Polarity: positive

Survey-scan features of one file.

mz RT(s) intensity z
671.614 1024 2.2e1 -
697.649 1024 2.1e1 -
570.614 1024 1.9e1 -
742.699 1024 1.4e1 -
610.629 1024 3.8e1 -
630.611 1024 3.3e1 -
623.620 1024 2.9e1 -
524.526 1024 2.7e1 -
734.730 1024 2.2e1 -
570.500 1024 2.2e1 -
555.589 1024 1.3e1 -
124.088 1024 9.3e0 -
619.583 1025 3.7e1 -
659.624 1025 2.8e1 -
563.529 1025 2.6e1 -
679.679 1025 2.5e1 -
226.962 1025 2.1e1 -
419.313 1025 2.9e1 -
568.577 1026 3.9e1 -
635.638 1026 3.5e1 -
579.558 1026 3.0e1 -
560.528 1026 2.4e1 -
217.114 1026 2.2e1 -
564.546 1026 3.6e1 -
644.615 1026 3.2e1 -
561.513 1026 2.4e1 -
599.539 1026 2.4e1 -
111.020 1026 2.0e1 -
217.108 1027 2.5e1 -
567.568 1027 2.5e1 -
736.569 1027 2.0e1 -
136.028 1027 1.2e1 -
545.461 1027 1.2e1 -
331.214 1027 1.1e1 -
689.173 1027 8.1e0 -
103.963 1027 2.8e1 -
680.492 1027 2.1e1 -
702.692 1027 1.9e1 -
355.293 1027 1.8e1 -
438.403 1027 1.0e1 -
399.321 1028 3.0e1 -
547.502 1028 1.9e1 -
586.526 1028 1.9e1 -
102.092 1028 1.8e1 -
521.484 1028 1.6e1 -
523.514 1028 1.5e1 -
442.319 1028 1.2e1 -
251.193 1028 9.1e0 -
743.515 1028 3.5e1 -
548.528 1028 3.0e1 -
684.202 1028 2.9e1 -
687.679 1028 2.0e1 -
581.583 1029 3.8e1 -
146.981 1029 3.4e1 -
565.550 1029 3.1e1 -
670.638 1029 2.5e1 -
520.492 1029 2.3e1 -
626.558 1029 1.5e1 -
392.313 1029 1.3e1 -
273.176 1029 3.8e1 -
605.575 1029 3.8e1 -
603.574 1029 3.5e1 -
614.578 1029 2.8e1 -
698.234 1029 2.1e1 -
583.617 1029 1.7e1 -
541.553 1029 1.0e1 -
105.958 1029 1.0e1 -
649.634 1030 3.8e1 -
630.599 1030 3.2e1 -
661.642 1030 2.9e1 -
536.522 1030 2.8e1 -
549.534 1030 2.3e1 -
587.530 1030 2.3e1 -
147.942 1030 1.5e1 -
700.221 1030 1.1e1 -
112.090 1030 1.0e1 -
441.307 1030 2.8e1 -
539.536 1030 2.6e1 -
599.540 1030 2.2e1 -
525.515 1030 2.1e1 -
713.674 1030 1.1e1 -
570.480 1031 3.3e1 -
531.386 1031 3.1e1 -
588.549 1031 3.0e1 -
560.513 1031 2.8e1 -
129.990 1031 2.2e1 -
692.697 1031 3.5e1 -
629.570 1031 2.6e1 -
520.483 1031 2.4e1 -
512.539 1031 1.9e1 -
760.761 1031 1.6e1 -
686.225 1031 1.5e1 -
556.499 1031 1.2e1 -
505.449 1031 1.1e1 -
795.726 1031 7.1e0 -
589.549 1032 2.7e1 -
665.674 1032 2.5e1 -
158.967 1032 2.1e1 -
326.891 1032 1.2e1 -
489.414 1032 9.1e0 -
522.505 1032 2.1e1 -
359.248 1032 9.5e0 -
524.529 1033 3.5e1 -
686.654 1033 3.2e1 -
540.552 1033 3.0e1 -
563.536 1033 2.8e1 -
631.608 1033 2.5e1 -
586.527 1033 2.4e1 -
569.570 1033 2.1e1 -
506.493 1033 1.7e1 -
171.152 1033 7.1e0 -
579.570 1034 3.6e1 -
561.511 1034 2.2e1 -
676.665 1034 3.6e1 -
647.635 1034 3.4e1 -
587.541 1034 2.1e1 -
147.934 1034 1.6e1 -
799.714 1034 1.2e1 -
504.428 1034 8.1e0 -
537.512 1035 3.2e1 -
577.553 1035 2.9e1 -
391.288 1035 2.4e1 -
559.503 1035 1.9e1 -
576.415 1035 1.3e1 -
420.332 1035 1.2e1 -
393.303 1035 1.1e1 -
639.641 1035 2.8e1 -
684.647 1035 2.6e1 -
689.635 1035 1.9e1 -
506.476 1035 1.4e1 -
688.679 1036 3.5e1 -
103.960 1036 2.8e1 -
572.526 1036 2.7e1 -
532.478 1036 2.3e1 -
588.559 1036 3.3e1 -
250.183 1036 2.0e1 -
182.190 1037 3.5e1 -
365.908 1037 8.1e0 -
603.564 1037 3.8e1 -
562.533 1037 3.5e1 -
688.664 1037 3.4e1 -
593.575 1037 3.2e1 -
601.543 1037 2.4e1 -
639.557 1037 1.6e1 -
629.583 1038 3.0e1 -
630.591 1038 3.0e1 -
655.600 1038 2.3e1 -
547.507 1038 1.9e1 -
533.491 1038 1.8e1 -
730.694 1038 1.7e1 -
112.088 1038 1.4e1 -
774.733 1038 1.2e1 -
609.618 1038 3.5e1 -
524.520 1038 3.0e1 -
226.954 1038 3.0e1 -
551.535 1038 2.7e1 -
539.539 1038 2.3e1 -
742.722 1038 1.6e1 -
124.090 1038 1.5e1 -
748.744 1038 1.3e1 -
766.750 1038 1.0e1 -
452.411 1038 9.1e0 -
707.760 1038 7.1e0 -
602.564 1039 3.5e1 -
443.340 1039 3.4e1 -
649.645 1039 3.3e1 -
173.081 1039 1.2e1 -
777.736 1039 8.1e0 -
718.734 1039 2.3e1 -
611.527 1039 1.9e1 -
670.617 1039 1.8e1 -
413.280 1040 2.9e1 1
654.630 1040 2.8e1 -
709.671 1040 1.9e1 -
607.596 1040 3.7e1 -
568.590 1040 3.4e1 -
672.650 1040 3.1e1 -
534.504 1040 2.5e1 -
560.520 1040 2.5e1 -
556.586 1040 2.4e1 -
575.433 1040 1.9e1 -
149.930 1040 1.3e1 -
702.545 1040 9.1e0 -
555.573 1041 1.4e1 -
688.681 1041 3.7e1 -
621.606 1041 3.7e1 -
182.191 1041 2.8e1 -
531.400 1041 2.3e1 -
599.532 1041 2.1e1 -
393.302 1041 1.2e1 -
527.423 1041 9.2e0 -
548.512 1042 2.6e1 -
510.508 1042 2.3e1 -
158.967 1042 2.2e1 -
520.496 1042 1.8e1 -
511.510 1042 1.3e1 -
421.342 1042 1.1e1 -
601.547 1042 3.1e1 -
496.492 1042 1.9e1 -
523.490 1042 1.6e1 -
572.522 1042 1.6e1 -
733.728 1042 1.4e1 -
609.605 1043 3.5e1 -
577.554 1043 2.7e1 -
534.515 1043 2.4e1 -
699.668 1043 2.0e1 -
751.739 1043 1.0e1 -
553.539 1043 2.5e1 -
158.971 1043 2.4e1 -
494.472 1043 1.8e1 -
586.529 1043 1.5e1 -
103.963 1044 1.9e1 -
685.634 1044 1.6e1 -
102.090 1044 1.5e1 -
528.551 1044 1.5e1 -
430.924 1044 1.4e1 -
704.693 1044 3.7e1 -
605.591 1044 3.6e1 -
693.673 1044 2.1e1 -
531.387 1044 1.7e1 -
265.969 1045 2.9e1 -
535.503 1045 2.3e1 -
217.109 1045 2.9e1 -
643.605 1045 2.9e1 -
598.623 1045 2.3e1 -
612.543 1045 2.1e1 -
571.475 1045 2.0e1 -
226.959 1046 2.9e1 -
629.592 1046 2.5e1 -
547.502 1046 2.0e1 -
684.616 1046 1.9e1 -
540.546 1046 3.4e1 -
673.654 1046 2.1e1 -
716.674 1046 2.1e1 -
533.485 1046 2.1e1 -
742.698 1046 1.5e1 -
609.615 1047 3.4e1 -
129.990 1047 1.9e1 -
588.559 1047 3.4e1 -
614.556 1047 2.8e1 -
657.608 1047 2.7e1 -
505.452 1047 1.4e1 -
596.626 1048 3.5e1 -
526.540 1048 3.5e1 -
574.528 1048 3.0e1 -
651.654 1048 2.7e1 -
655.589 1048 2.6e1 -
702.671 1048 2.4e1 -
721.620 1048 1.3e1 -
728.577 1048 9.1e0 -
621.436 1048 9.1e0 -
663.664 1048 3.2e1 -
602.557 1048 3.1e1 -
182.194 1048 3.1e1 -
413.269 1048 2.5e1 -
549.524 1048 2.4e1 -
523.499 1048 1.9e1 -
339.353 1048 1.6e1 -
755.703 1048 7.1e0 -
550.537 1049 3.5e1 -
619.599 1049 3.5e1 -
717.614 1049 1.6e1 -
639.562 1049 1.5e1 -
595.599 1049 3.6e1 -
593.584 1049 3.5e1 -
631.588 1049 3.4e1 -
616.587 1049 3.4e1 -
613.563 1049 2.2e1 -
611.644 1049 2.1e1 -
744.697 1049 1.3e1 -
672.635 1050 3.1e1 -
112.086 1050 1.4e1 -
494.478 1050 1.3e1 -
493.451 1050 1.3e1 -
507.474 1050 1.3e1 -
794.735 1050 1.1e1 -
331.218 1050 9.1e0 -
576.563 1050 3.4e1 -
596.524 1050 1.8e1 -
589.552 1051 2.9e1 -
518.484 1051 1.3e1 -
690.682 1051 3.1e1 -
689.686 1051 2.2e1 -
560.520 1051 2.0e1 -
523.499 1051 1.9e1 -
557.469 1051 1.3e1 -
772.732 1051 1.3e1 -
111.019 1051 1.2e1 -
540.557 1052 3.4e1 -
652.661 1052 3.2e1 -
661.629 1052 3.1e1 -
579.571 1052 2.6e1 -
575.537 1052 2.4e1 -
443.332 1052 2.1e1 -
585.527 1052 1.9e1 -
147.935 1052 1.3e1 -
170.095 1052 1.0e1 -
667.624 1053 1.9e1 -
617.575 1053 3.6e1 -
550.528 1053 3.3e1 -
603.569 1053 3.0e1 -
647.639 1053 2.5e1 -
102.094 1053 2.4e1 -
250.173 1053 1.1e1 -
655.602 1054 3.1e1 -
549.516 1054 2.8e1 -
631.591 1054 2.6e1 -
537.524 1054 2.3e1 -
506.474 1054 1.7e1 -
503.445 1054 9.6e0 -
234.965 1054 9.1e0 -
183.199 1054 8.1e0 -
635.634 1054 3.3e1 -
729.678 1054 1.1e1 -
553.564 1055 2.6e1 -
788.743 1055 1.6e1 -
229.143 1055 1.5e1 -
794.727 1055 1.1e1 -
528.445 1055 9.3e0 -
130.164 1055 9.1e0 -
623.615 1055 3.0e1 -
696.684 1055 2.7e1 -
615.564 1056 3.1e1 -
548.513 1056 2.5e1 -
523.520 1056 1.6e1 -
658.627 1056 3.5e1 -
561.514 1057 2.0e1 -
826.721 1057 1.1e1 -
215.132 1057 2.4e1 -
539.533 1057 2.3e1 -
524.513 1057 2.2e1 -
735.701 1057 1.6e1 -
514.545 1057 1.0e1 -
1074.751 1057 1.0e1 -
770.874 1058 2.8e1 -
656.603 1058 1.8e1 -
496.469 1058 1.8e1 -
414.281 1058 9.1e0 -
469.936 1058 3.5e1 -
695.663 1058 2.7e1 -
553.545 1058 2.7e1 -
634.900 1058 2.4e1 -
974.841 1058 1.1e1 -
568.577 1059 3.6e1 -
605.593 1059 3.2e1 -
581.579 1059 2.9e1 -
657.599 1059 2.8e1 -
663.668 1059 2.4e1 -
129.992 1059 2.3e1 -
469.337 1059 7.1e0 -
498.915 1059 3.8e1 -
586.542 1059 2.6e1 -
702.876 1059 2.3e1 -
655.587 1059 2.3e1 -
559.490 1059 2.1e1 -
667.608 1059 2.0e1 -
867.682 1059 1.2e1 -
538.533 1060 3.2e1 -
656.613 1060 2.9e1 -
575.542 1060 2.2e1 -
702.664 1060 3.7e1 -
616.588 1060 3.6e1 -
668.629 1060 3.0e1 -
716.711 1060 2.6e1 -
401.940 1060 2.2e1 -
758.735 1060 2.0e1 -
124.090 1060 1.6e1 -
568.590 1061 3.6e1 -
565.555 1061 2.6e1 -
732.709 1061 2.6e1 -
573.503 1061 2.2e1 -
954.745 1061 1.0e1 -
631.593 1061 3.6e1 -
609.465 1061 3.0e1 -
129.995 1061 3.0e1 -
643.586 1061 2.8e1 -
533.489 1061 2.2e1 -
851.733 1061 2.1e1 -
688.660 1062 3.7e1 -
616.583 1062 3.6e1 -
680.646 1062 3.5e1 -
630.605 1062 3.3e1 -
587.529 1062 2.8e1 -
641.593 1062 2.8e1 -
685.636 1062 2.4e1 -
728.692 1062 2.2e1 -
744.738 1062 2.0e1 -
518.469 1062 1.6e1 -
694.695 1062 3.8e1 -
577.551 1062 3.2e1 -
526.541 1062 2.4e1 -
705.841 1062 1.0e1 -
595.584 1063 3.6e1 -
575.528 1063 3.0e1 -
326.886 1063 1.7e1 -
495.460 1063 1.6e1 -
658.629 1063 3.3e1 -
129.989 1063 2.3e1 -
573.517 1063 2.2e1 -
670.645 1063 2.2e1 -
